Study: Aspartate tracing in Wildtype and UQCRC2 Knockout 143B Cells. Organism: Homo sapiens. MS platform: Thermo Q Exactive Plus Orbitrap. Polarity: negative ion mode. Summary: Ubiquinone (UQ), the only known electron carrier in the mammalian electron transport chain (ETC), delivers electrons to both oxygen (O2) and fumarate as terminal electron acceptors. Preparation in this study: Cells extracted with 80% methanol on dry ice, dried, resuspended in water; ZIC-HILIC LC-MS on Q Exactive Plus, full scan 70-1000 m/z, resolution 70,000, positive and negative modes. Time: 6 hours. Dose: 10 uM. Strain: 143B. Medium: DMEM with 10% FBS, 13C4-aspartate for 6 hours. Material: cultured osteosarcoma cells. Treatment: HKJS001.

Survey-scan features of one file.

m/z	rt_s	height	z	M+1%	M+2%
162.959	835	2.7e4	-	-	-
108.020	835	2.6e4	-	-	-
133.086	836	3.7e4	-	-	-
144.065	836	3.7e4	-	-	-
125.899	836	3.4e4	-	-	-
115.002	836	3.0e4	-	-	-
144.073	836	3.0e4	-	-	-
133.039	836	2.9e4	-	-	-
116.070	838	2.4e5	-	-	-
101.023	838	2.4e5	-	-	-
133.051	838	6.1e4	-	-	-
189.077	838	4.7e4	-	-	-
164.115	838	4.2e4	-	-	-
77.968	838	3.7e4	-	-	-
147.066	838	3.7e4	-	-	-
187.061	838	3.6e4	-	-	-
160.050	838	3.2e4	-	-	-
138.055	838	2.6e4	-	-	-
165.054	838	2.5e4	-	-	-
113.096	838	2.4e4	-	-	-
139.050	838	2.3e4	-	-	-
82.040	839	3.8e4	-	-	-
196.928	839	3.2e4	-	-	-
143.034	839	3.2e4	-	-	-
141.018	839	2.6e4	-	-	-
157.116	841	6.3e4	-	-	-
110.035	841	3.4e4	-	-	-
99.080	841	2.4e4	-	-	-
202.072	841	2.4e4	-	-	-
186.157	841	2.4e4	-	-	-
99.924	842	1.7e5	-	-	-
134.035	842	7.5e4	-	-	-
175.061	842	5.2e4	-	-	-
90.922	842	3.5e4	-	-	-
97.039	842	3.3e4	-	-	-
119.024	842	3.2e4	-	-	-
183.065	842	2.5e4	-	-	-
120.044	842	2.3e4	-	-	-
157.129	844	6.5e4	-	-	-
107.024	844	4.7e4	-	-	-
108.019	844	4.4e4	-	-	-
76.990	844	3.5e4	-	-	-
127.050	844	2.7e4	-	-	-
72.008	844	2.5e4	-	-	-
116.923	845	3.4e4	-	-	-
214.070	846	4.3e4	-	-	-
216.915	846	3.0e4	-	-	-
150.055	848	3.1e4	-	-	-
108.019	848	2.9e4	-	-	-
112.936	849	1.4e5	-	-	-
175.061	849	4.5e4	-	-	-
158.943	849	3.4e4	-	-	-
133.039	849	2.5e4	-	-	-
141.018	849	2.5e4	-	-	-
108.020	851	3.4e4	-	-	-
159.893	851	3.4e4	-	-	-
97.064	851	3.1e4	-	-	-
143.034	851	2.8e4	-	-	-
237.134	851	2.7e4	-	-	-
122.043	851	2.7e4	-	-	-
99.924	852	1.5e5	-	-	-
157.115	852	6.7e4	-	-	-
224.915	852	3.1e4	-	-	-
168.910	852	3.0e4	-	-	-
133.065	852	2.9e4	-	-	-
162.959	854	2.7e4	-	-	-
144.073	855	3.5e4	-	-	-
156.102	855	3.4e4	-	-	-
144.065	855	3.1e4	-	-	-
152.070	857	2.7e4	-	-	-
107.024	857	2.6e4	-	-	-
160.050	857	2.4e4	-	-	-
84.008	858	3.6e4	-	-	-
110.035	858	3.0e4	-	-	-
157.116	860	6.2e4	-	-	-
113.034	860	3.0e4	-	-	-
105.018	860	3.0e4	-	-	-
201.149	860	2.4e4	-	-	-
157.129	861	6.6e4	-	-	-
147.066	861	5.3e4	-	-	-
150.066	861	4.8e4	-	-	-
99.007	861	3.7e4	-	-	-
153.054	861	3.5e4	-	-	-
195.138	861	3.0e4	-	-	-
99.080	861	3.0e4	-	-	-
184.097	861	2.6e4	-	-	-
186.157	861	2.6e4	-	-	-
166.061	861	2.3e4	-	-	-
105.033	863	3.5e4	-	-	-
216.915	863	2.6e4	-	-	-
94.036	864	2.2e5	-	-	-
157.115	864	6.6e4	-	-	-
94.992	867	2.1e5	-	-	-
149.046	867	3.0e4	-	-	-
156.138	867	2.9e4	-	-	-
197.154	868	3.2e4	-	-	-
162.959	868	3.0e4	-	-	-
88.003	868	2.9e4	-	-	-
116.923	870	3.7e4	-	-	-
152.070	870	3.6e4	-	-	-
172.062	870	3.1e4	-	-	-
198.923	870	2.8e4	-	-	-
159.893	870	2.5e4	-	-	-
133.984	870	2.4e4	-	-	-
157.128	871	6.3e4	-	-	-
82.040	871	6.0e4	-	-	-
160.050	871	4.1e4	-	-	-
198.077	871	3.9e4	-	-	-
116.932	871	3.3e4	-	-	-
173.045	871	3.1e4	-	-	-
139.050	871	2.6e4	-	-	-
93.008	871	2.5e4	-	-	-
131.035	873	7.0e4	-	-	-
157.116	873	5.8e4	-	-	-
147.066	873	5.1e4	-	-	-
133.039	873	2.7e4	-	-	-
146.035	873	2.6e4	-	-	-
186.084	873	2.5e4	-	-	-
134.980	873	2.4e4	-	-	-
110.035	874	4.1e4	-	-	-
119.034	874	2.6e4	-	-	-
116.070	876	2.2e5	-	-	-
120.044	876	2.9e4	-	-	-
177.091	876	2.4e4	-	-	-
165.054	877	2.9e4	-	-	-
137.890	877	2.7e4	-	-	-
157.128	879	7.3e4	-	-	-
156.894	879	2.4e4	-	-	-
98.023	880	2.0e5	-	-	-
113.034	880	3.6e4	-	-	-
164.115	880	2.9e4	-	-	-
77.968	880	2.9e4	-	-	-
186.157	880	2.7e4	-	-	-
165.091	880	2.4e4	-	-	-
139.006	880	2.4e4	-	-	-
126.055	881	3.3e4	-	-	-
84.008	883	2.5e4	-	-	-
140.034	883	2.3e4	-	-	-
118.925	884	1.6e5	-	-	-
158.943	884	2.8e4	-	-	-
255.100	884	2.6e4	-	-	-
145.051	886	2.2e5	-	-	-
131.035	886	1.8e5	-	-	-
122.035	886	1.6e5	-	-	-
148.050	886	1.6e5	-	-	-
134.035	886	1.4e5	-	-	-
157.051	886	1.3e5	-	-	-
136.050	886	1.2e5	-	-	-
163.061	886	1.1e5	-	-	-
133.051	886	1.0e5	-	-	-
175.061	886	8.5e4	-	-	-
144.055	886	7.3e4	-	-	-
187.061	886	7.0e4	-	-	-
162.066	886	6.7e4	-	-	-
108.019	886	5.8e4	-	-	-
110.034	886	4.4e4	-	-	-
216.088	886	3.9e4	-	-	-
116.024	886	3.6e4	-	-	-
152.045	886	3.4e4	-	-	-
78.965	886	2.9e4	-	-	-
139.050	886	2.6e4	-	-	-
156.138	886	2.5e4	-	-	-
211.169	886	2.5e4	-	-	-
138.030	886	2.3e4	-	-	-
74.992	887	1.9e5	-	-	-
121.051	887	1.6e5	-	-	-
130.040	887	1.6e5	-	-	-
118.040	887	1.6e5	-	-	-
147.066	887	9.0e4	-	-	-
186.077	887	8.7e4	-	-	-
160.050	887	8.0e4	-	-	-
172.062	887	7.3e4	-	-	-
202.072	887	7.2e4	-	-	-
189.077	887	6.8e4	-	-	-
119.024	887	6.3e4	-	-	-
146.035	887	6.0e4	-	-	-
164.045	887	5.6e4	-	-	-
146.071	887	5.4e4	-	-	-
133.039	887	5.1e4	-	-	-
198.077	887	5.0e4	-	-	-
183.066	887	3.9e4	-	-	-
133.065	887	3.8e4	-	-	-
97.039	887	3.8e4	-	-	-
91.930	887	3.5e4	-	-	-
108.055	887	2.9e4	-	-	-
193.072	887	2.6e4	-	-	-
225.088	887	2.4e4	-	-	-
157.128	889	7.1e4	-	-	-
116.931	889	3.9e4	-	-	-
192.102	889	3.7e4	-	-	-
75.993	889	3.0e4	-	-	-
195.138	889	2.9e4	-	-	-
127.050	889	2.8e4	-	-	-
105.018	889	2.8e4	-	-	-
144.073	890	3.2e4	-	-	-
164.107	890	2.7e4	-	-	-
157.115	892	6.4e4	-	-	-
131.035	892	5.1e4	-	-	-
137.023	892	3.8e4	-	-	-
133.086	892	3.1e4	-	-	-
140.034	892	2.9e4	-	-	-
94.036	895	2.1e5	-	-	-
152.982	895	2.8e4	-	-	-
237.134	895	2.6e4	-	-	-
126.091	895	2.4e4	-	-	-
157.115	896	6.7e4	-	-	-
144.055	896	6.7e4	-	-	-
93.008	896	4.7e4	-	-	-
108.020	896	3.6e4	-	-	-
184.062	896	3.3e4	-	-	-
214.070	896	3.3e4	-	-	-
210.078	896	3.2e4	-	-	-
216.915	896	2.7e4	-	-	-
224.915	896	2.4e4	-	-	-
158.943	898	2.6e4	-	-	-
211.169	898	2.5e4	-	-	-
97.064	898	2.5e4	-	-	-
174.066	898	2.5e4	-	-	-
131.035	899	1.0e5	-	-	-
201.077	899	4.6e4	-	-	-
173.046	899	4.5e4	-	-	-
158.035	899	2.8e4	-	-	-
198.923	899	2.6e4	-	-	-
116.024	899	2.6e4	-	-	-
84.008	899	2.6e4	-	-	-
116.932	899	2.6e4	-	-	-
98.023	900	2.3e5	-	-	-
116.070	900	1.9e5	-	-	-
152.045	900	3.5e4	-	-	-
151.050	900	3.0e4	-	-	-
122.043	900	3.0e4	-	-	-
190.072	900	2.9e4	-	-	-
99.080	900	2.8e4	-	-	-
149.060	900	2.6e4	-	-	-
127.050	900	2.6e4	-	-	-
150.030	900	2.4e4	-	-	-
101.023	902	2.4e5	-	-	-
126.055	902	3.5e4	-	-	-
76.990	902	2.7e4	-	-	-
214.926	902	2.4e4	-	-	-
75.993	903	3.4e4	-	-	-
162.959	903	3.2e4	-	-	-
195.138	903	2.5e4	-	-	-
115.039	905	2.3e5	-	-	-
116.923	905	4.2e4	-	-	-
156.138	905	2.6e4	-	-	-
172.976	906	4.2e4	-	-	-
129.037	906	4.0e4	-	-	-
145.061	906	3.2e4	-	-	-
152.070	906	2.8e4	-	-	-
133.984	906	2.8e4	-	-	-
165.054	906	2.7e4	-	-	-
78.965	906	2.6e4	-	-	-
157.116	908	6.8e4	-	-	-
144.065	908	3.3e4	-	-	-
122.966	908	2.9e4	-	-	-
108.020	908	2.8e4	-	-	-
201.077	909	4.5e4	-	-	-
89.013	909	2.7e4	-	-	-
139.006	909	2.7e4	-	-	-
130.058	909	2.5e4	-	-	-
119.060	909	2.5e4	-	-	-
227.960	909	2.5e4	-	-	-
105.054	909	2.4e4	-	-	-
145.051	911	2.1e5	-	-	-
122.035	911	1.8e5	-	-	-
131.035	911	1.5e5	-	-	-
121.051	911	1.2e5	-	-	-
130.040	911	1.1e5	-	-	-
157.051	911	1.1e5	-	-	-
150.066	911	9.1e4	-	-	-
107.024	911	7.9e4	-	-	-
189.077	911	7.1e4	-	-	-
160.050	911	6.2e4	-	-	-
202.072	911	4.9e4	-	-	-
116.024	911	4.6e4	-	-	-
164.045	911	4.3e4	-	-	-
166.061	911	4.0e4	-	-	-
146.071	911	3.8e4	-	-	-
184.061	911	3.4e4	-	-	-
190.072	911	2.8e4	-	-	-
97.064	911	2.7e4	-	-	-
108.019	912	1.0e5	-	-	-
157.115	912	6.2e4	-	-	-
123.019	912	3.7e4	-	-	-
136.995	912	3.2e4	-	-	-
214.071	912	3.2e4	-	-	-
160.050	917	6.0e4	-	-	-
157.116	917	5.5e4	-	-	-
143.034	917	3.5e4	-	-	-
168.910	917	3.2e4	-	-	-
195.138	917	2.7e4	-	-	-
127.050	917	2.4e4	-	-	-
116.932	918	3.5e4	-	-	-
150.055	918	2.8e4	-	-	-
134.980	918	2.5e4	-	-	-
84.008	918	2.3e4	-	-	-
187.061	919	6.0e4	-	-	-
144.055	919	4.6e4	-	-	-
173.046	919	4.4e4	-	-	-
152.982	919	2.6e4	-	-	-
72.008	919	2.3e4	-	-	-
92.024	921	1.2e5	-	-	-
177.077	921	4.8e4	-	-	-
152.045	921	4.4e4	-	-	-
134.071	921	3.3e4	-	-	-
139.050	921	3.2e4	-	-	-
76.990	921	3.1e4	-	-	-
120.019	921	2.8e4	-	-	-
91.930	921	2.4e4	-	-	-
102.063	922	2.3e4	-	-	-
228.088	924	3.4e4	-	-	-
94.036	925	2.0e5	-	-	-
164.115	925	3.1e4	-	-	-
75.993	925	2.7e4	-	-	-
145.061	925	2.6e4	-	-	-
126.018	925	2.3e4	-	-	-
124.050	927	7.2e4	-	-	-
146.035	927	5.2e4	-	-	-
113.034	927	4.6e4	-	-	-
164.045	927	4.3e4	-	-	-
140.045	927	3.2e4	-	-	-
135.055	927	3.2e4	-	-	-
174.066	927	3.0e4	-	-	-
179.056	927	2.8e4	-	-	-
105.044	928	8.8e4	-	-	-
149.046	928	5.4e4	-	-	-
190.072	928	3.7e4	-	-	-
183.066	928	2.7e4	-	-	-
160.891	928	2.7e4	-	-	-
175.061	930	8.5e4	-	-	-
162.066	930	6.9e4	-	-	-
202.072	930	4.8e4	-	-	-
172.062	930	4.7e4	-	-	-
133.039	930	4.4e4	-	-	-
216.088	930	4.1e4	-	-	-
146.071	930	3.6e4	-	-	-
214.188	930	3.1e4	-	-	-
137.023	930	2.6e4	-	-	-
194.914	930	2.4e4	-	-	-
101.023	931	2.2e5	-	-	-
162.959	933	2.9e4	-	-	-
131.034	934	8.4e4	-	-	-
143.034	934	3.7e4	-	-	-
152.070	934	3.6e4	-	-	-
100.924	934	2.3e4	-	-	-
186.084	934	2.3e4	-	-	-
116.931	936	5.0e4	-	-	-
116.922	936	4.3e4	-	-	-
153.054	936	2.9e4	-	-	-
122.043	936	2.6e4	-	-	-
154.050	936	2.4e4	-	-	-
156.894	937	2.6e4	-	-	-
195.102	937	2.5e4	-	-	-
133.086	938	3.7e4	-	-	-
237.134	938	2.5e4	-	-	-
109.028	940	2.4e4	-	-	-
98.023	941	2.3e5	-	-	-
135.893	941	2.3e5	-	-	-
115.002	941	1.3e5	-	-	-
132.899	941	9.0e4	-	-	-
137.890	941	8.7e4	-	-	-
131.035	941	6.3e4	-	-	-
127.050	941	5.4e4	-	-	-
179.055	941	5.1e4	-	-	-
105.934	941	4.9e4	-	-	-
108.019	941	4.9e4	-	-	-
123.901	941	4.8e4	-	-	-
144.065	941	4.5e4	-	-	-
131.089	941	4.2e4	-	-	-
176.935	941	2.9e4	-	-	-
116.070	943	2.1e5	-	-	-
157.129	943	6.9e4	-	-	-
107.024	943	4.0e4	-	-	-
149.046	943	3.4e4	-	-	-
177.077	943	3.3e4	-	-	-
116.024	943	3.2e4	-	-	-
126.018	943	2.8e4	-	-	-
93.008	943	2.5e4	-	-	-
178.883	943	2.3e4	-	-	-
228.088	944	3.7e4	-	-	-
116.922	944	3.5e4	-	-	-
164.115	944	2.8e4	-	-	-
192.102	946	3.4e4	-	-	-
105.018	946	3.1e4	-	-	-
156.138	947	2.8e4	-	-	-
176.894	949	3.7e4	-	-	-
78.965	949	2.6e4	-	-	-
184.097	950	3.3e4	-	-	-
214.070	950	3.2e4	-	-	-
150.055	950	3.2e4	-	-	-
211.169	950	2.8e4	-	-	-
160.891	950	2.6e4	-	-	-
101.023	952	2.4e5	-	-	-
116.070	952	2.3e5	-	-	-
157.115	952	7.6e4	-	-	-
165.054	952	3.8e4	-	-	-
168.910	952	3.1e4	-	-	-
128.070	952	2.6e4	-	-	-
177.902	952	2.5e4	-	-	-
